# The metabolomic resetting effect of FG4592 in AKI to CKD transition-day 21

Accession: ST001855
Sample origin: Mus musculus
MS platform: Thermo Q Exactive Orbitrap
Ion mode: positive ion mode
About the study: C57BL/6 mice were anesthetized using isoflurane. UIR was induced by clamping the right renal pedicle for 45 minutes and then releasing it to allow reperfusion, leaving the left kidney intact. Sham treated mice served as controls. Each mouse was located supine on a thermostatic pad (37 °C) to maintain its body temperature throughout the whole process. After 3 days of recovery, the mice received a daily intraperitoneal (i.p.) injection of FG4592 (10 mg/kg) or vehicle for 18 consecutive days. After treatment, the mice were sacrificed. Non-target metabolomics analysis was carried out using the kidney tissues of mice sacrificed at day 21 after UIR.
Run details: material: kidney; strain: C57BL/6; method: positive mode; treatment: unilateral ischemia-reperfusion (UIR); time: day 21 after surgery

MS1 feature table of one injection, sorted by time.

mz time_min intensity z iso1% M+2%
144.1 10.86 6.0e5 - - -
107.1 10.86 5.4e5 - - -
187.1 10.86 3.0e5 - - -
152.1 10.86 2.3e5 - - -
185.1 10.86 2.3e5 - - -
179.1 10.88 2.8e5 - - -
176.1 10.88 2.1e5 - - -
169.1 10.88 2.0e5 - - -
241.2 10.91 3.3e5 - - -
223.2 10.91 3.1e5 - - -
237.2 10.91 2.3e5 - - -
147.1 10.91 1.9e5 - - -
139.0 10.91 1.8e5 - - -
357.3 10.93 1.4e6 1 33 -
219.2 10.93 9.7e5 1 15 -
123.1 10.93 9.7e5 - - -
199.2 10.93 5.1e5 - - -
141.1 10.93 4.2e5 - - -
138.1 10.93 3.7e5 - - -
129.1 10.93 3.0e5 - - -
113.0 10.96 1.6e6 - - -
136.1 10.96 9.3e5 - - -
139.0 10.96 6.1e5 - - -
315.1 10.96 5.5e5 - - -
193.1 10.96 3.8e5 - - -
191.1 10.96 3.1e5 - - -
206.1 10.96 2.9e5 - - -
99.1 10.96 1.8e5 - - -
132.1 10.98 2.9e6 1 6 -
393.2 10.98 7.3e5 - - -
129.1 10.98 3.2e5 - - -
152.1 10.98 2.1e5 - - -
112.1 10.98 1.8e5 - - -
153.1 10.98 1.8e5 - - -
190.0 11.01 2.8e6 1 3 -
200.0 11.01 3.1e5 - - -
144.1 11.04 9.8e5 - - -
112.0 11.04 7.6e5 - - -
151.1 11.04 5.6e5 - - -
107.1 11.04 5.3e5 - - -
